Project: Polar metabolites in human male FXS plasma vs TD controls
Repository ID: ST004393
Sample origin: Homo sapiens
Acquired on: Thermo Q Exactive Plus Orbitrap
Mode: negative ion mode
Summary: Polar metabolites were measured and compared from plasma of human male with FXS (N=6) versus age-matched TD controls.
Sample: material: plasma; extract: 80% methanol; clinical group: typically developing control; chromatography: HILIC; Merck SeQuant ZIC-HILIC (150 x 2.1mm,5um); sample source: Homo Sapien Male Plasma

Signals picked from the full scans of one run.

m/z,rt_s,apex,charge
190.062,763,9.7e4,-
170.046,763,9.0e4,-
137.046,763,8.8e4,-
104.024,763,8.3e4,-
118.003,763,8.2e4,-
178.072,763,8.2e4,-
219.088,763,7.9e4,-
162.030,763,7.9e4,-
217.073,763,7.8e4,-
79.029,763,7.8e4,-
164.065,763,7.5e4,-
115.014,763,7.2e4,-
126.019,763,7.0e4,-
136.014,763,6.5e4,-
172.964,764,1.1e5,-
76.003,764,9.1e4,-
172.950,766,1.2e5,-
212.057,767,7.1e4,-
172.964,770,1.1e5,-
377.086,770,9.2e4,-
94.992,772,4.2e5,-
95.012,773,7.8e4,-
133.051,774,3.8e5,-
94.976,774,1.6e5,-
94.949,774,7.1e4,-
272.884,776,9.0e4,-
94.991,777,4.4e5,-
146.045,777,8.3e4,-
117.927,777,7.3e4,-
156.077,780,8.3e4,-
175.954,780,7.6e4,-
131.034,782,7.6e5,-
179.124,782,1.5e5,-
369.198,782,9.3e4,1
232.937,782,7.0e4,-
131.081,783,8.0e5,1
195.085,783,1.5e5,-
94.976,785,1.9e5,-
165.019,785,6.8e4,-
94.992,786,4.6e5,-
118.050,790,6.6e4,-
155.045,792,7.2e4,-
123.030,792,6.9e4,-
115.014,792,6.8e4,-
219.088,792,6.7e4,-
133.051,793,5.2e5,-
94.003,793,1.7e5,-
94.976,793,1.6e5,-
172.949,793,1.1e5,-
155.035,793,7.9e4,-
212.057,793,7.8e4,-
190.062,793,7.5e4,-
115.029,793,7.2e4,-
195.905,796,1.1e5,-
220.101,796,7.2e4,-
131.034,798,8.2e5,-
133.051,799,4.9e5,-
94.976,799,1.5e5,-
117.045,803,7.9e4,-
135.011,805,8.4e4,-
133.051,809,5.3e5,-
76.003,809,1.1e5,-
84.019,809,8.3e4,-
158.126,809,7.1e4,-
114.932,811,2.5e5,-
98.035,811,1.2e5,-
141.030,811,6.9e4,-
115.050,811,6.9e4,-
79.956,812,7.2e4,-
187.119,813,2.5e5,-
172.950,813,9.1e4,-
133.051,815,7.3e5,-
94.992,815,5.3e5,-
177.041,815,1.3e5,-
190.062,815,9.8e4,-
96.044,815,6.9e4,-
182.056,815,6.7e4,-
94.976,816,1.6e5,-
209.934,819,7.5e4,-
103.002,821,7.0e4,-
139.039,821,6.6e4,-
133.051,822,5.7e5,-
76.003,822,1.2e5,-
84.019,822,6.6e4,-
144.066,824,8.0e4,-
94.040,824,7.4e4,-
115.014,824,6.7e4,-
172.950,825,9.7e4,-
94.976,826,1.6e5,-
94.992,828,5.8e5,-
135.970,829,7.1e4,-
172.965,832,9.8e4,-
341.109,834,6.1e5,1
74.992,838,1.9e5,-
172.949,838,1.0e5,-
94.992,840,6.6e5,-
133.051,840,6.5e5,-
185.046,840,1.2e5,-
170.046,840,1.0e5,-
211.073,840,9.1e4,-
